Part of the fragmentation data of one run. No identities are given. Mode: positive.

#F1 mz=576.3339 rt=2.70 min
119.0847	20
133.0637	4
184.0723	8
263.1282	9
307.1130	3
397.2008	13
411.1880	3
531.2715	100
558.3932	6
576.3358	78

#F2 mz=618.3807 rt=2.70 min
88.0774	1
88.1116	23
119.0867	1
307.1188	1
397.2084	1
500.1559	1
531.2781	7
559.1647	3
559.1793	1
618.3765	100

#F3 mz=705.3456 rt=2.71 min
69.0451	12
184.0700	5
616.1850	3
618.1573	1
645.1565	3
645.3076	4
645.3469	2
659.2768	5
664.2976	5
705.3431	100

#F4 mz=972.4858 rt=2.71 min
581.2448	11
637.3075	100
638.3132	8
654.3340	40
655.3370	2
972.4852	34

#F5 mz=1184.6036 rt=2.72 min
119.0845	2
397.2004	6
411.1817	3
531.2750	100
548.3028	12
637.3077	12
654.3323	6
1184.6072	53

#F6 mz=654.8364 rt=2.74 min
337.0247	4
393.0848	4
469.1180	2
525.1816	13
526.1852	2
581.2462	45
582.2482	13
637.3077	100
638.3123	44

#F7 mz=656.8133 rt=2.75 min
525.1828	5
527.1889	6
581.2418	11
582.2435	8
583.2523	31
637.3043	47
639.3121	100
640.3167	14
654.3246	6
656.8082	16

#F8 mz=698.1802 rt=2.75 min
521.1389	9
581.2439	9
582.2432	30
594.1708	15
637.3112	11
638.1575	93
638.3118	100
656.1657	8
657.2735	7
698.1792	58

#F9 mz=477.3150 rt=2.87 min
59.0618	18
101.1069	2
301.1396	3
327.1716	2
403.2115	3
414.9143	3
417.2290	3
460.2710	4
477.3128	100

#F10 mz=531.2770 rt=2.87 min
119.0849	50
133.0637	10
135.0793	2
235.1488	3
243.1023	2
263.1275	10
307.1171	5
397.2001	13
411.1760	11
531.2748	100

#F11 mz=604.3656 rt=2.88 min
74.0979	9
325.2679	13
326.2776	18
441.3307	7
531.2776	9
544.2870	4
544.3956	4
546.3640	5
563.2344	8
604.3616	100

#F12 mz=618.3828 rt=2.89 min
88.0770	5
88.1123	100
119.0843	5
219.1719	3
397.1996	3
501.2860	4
531.2713	22
558.1556	4
559.1679	30
560.3699	17

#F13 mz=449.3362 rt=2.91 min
59.0622	42
59.0841	1
171.1477	2
301.1477	1
319.1927	1
391.2805	2
449.3404	100

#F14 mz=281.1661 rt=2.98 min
121.0268	3
122.0311	2
123.0320	4
149.0219	57
150.0261	81
151.0274	100
205.0842	3
206.0907	8
207.0914	16
281.1639	26

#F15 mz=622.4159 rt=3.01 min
125.0021	8
184.0718	100
327.0931	34
344.0965	24
459.2210	8
506.2733	13
560.2640	9
562.3289	4
587.4132	36
620.4125	5

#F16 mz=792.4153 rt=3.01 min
119.0833	7
177.0927	11
184.0775	9
507.2332	13
507.2564	8
554.2646	11
641.3009	17
775.3590	11
775.3925	23
792.4041	100

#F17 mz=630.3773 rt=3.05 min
100.1116	11
119.0844	7
263.1283	3
307.1182	2
397.2010	5
411.1852	3
527.2485	2
531.2769	44
545.2711	2
630.3795	100

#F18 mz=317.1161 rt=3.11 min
88.1135	3
98.9752	5
102.0908	3
128.9553	6
210.9907	5
256.9569	25
256.9748	10
275.1629	4
298.9500	5
317.1122	100

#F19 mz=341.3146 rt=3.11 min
59.0610	100
85.0664	12
152.0613	8
167.0853	8
172.9495	13
214.9453	12
215.0310	17
229.0414	17
301.1382	47
323.2319	15

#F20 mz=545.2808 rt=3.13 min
119.0835	7
183.0412	11
184.0746	9
229.0025	41
277.1483	3
379.1012	11
435.1701	100
435.2057	3
528.3360	3
545.2833	68

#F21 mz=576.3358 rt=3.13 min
119.0837	15
133.0662	6
149.0199	6
205.0808	6
263.1289	12
279.1559	10
280.1654	12
531.2729	53
535.2355	9
576.3287	100

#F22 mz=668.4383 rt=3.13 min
59.0614	8
119.0906	2
309.2264	3
370.3604	4
370.3875	2
608.4938	1
632.1807	9
651.3575	6
668.4415	100

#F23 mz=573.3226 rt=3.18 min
119.0846	7
133.0614	4
133.0989	5
161.1312	16
263.1326	3
511.1894	3
556.3206	7
556.3442	4
556.4476	4
573.3182	100

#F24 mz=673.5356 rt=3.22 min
329.2430	100
367.2825	20
389.2607	6
673.5388	55

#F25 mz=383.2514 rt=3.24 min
301.1384	5
323.2256	100
324.2264	3
341.2376	4
383.2537	45

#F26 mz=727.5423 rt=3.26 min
309.2099	11
323.2274	4
383.2505	7
443.2690	25
607.5020	5
667.5209	100
727.5439	14

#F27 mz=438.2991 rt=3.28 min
113.0007	9
169.0257	55
338.2079	5
378.1287	3
397.2444	5
397.2986	5
421.2699	100
438.3022	32

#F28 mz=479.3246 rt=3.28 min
59.0621	15
88.1145	7
309.2034	4
383.2503	7
397.2329	3
419.2201	5
438.2878	5
443.2683	4
461.2411	3
479.3244	100

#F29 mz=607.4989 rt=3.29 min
165.0929	5
301.1400	100
323.2267	48
329.2430	49
341.2314	3
431.3899	14
607.4958	40

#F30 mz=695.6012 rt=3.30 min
59.0625	4
329.2453	4
350.3100	5
351.3073	100
580.5375	43
617.1758	4
635.4713	4
635.4973	7
678.5056	2
695.5983	32

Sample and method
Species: Mus musculus
Strain: C57BL/6
Material: plasma
Treatment: control diet
Time: 24 weeks of age
Title: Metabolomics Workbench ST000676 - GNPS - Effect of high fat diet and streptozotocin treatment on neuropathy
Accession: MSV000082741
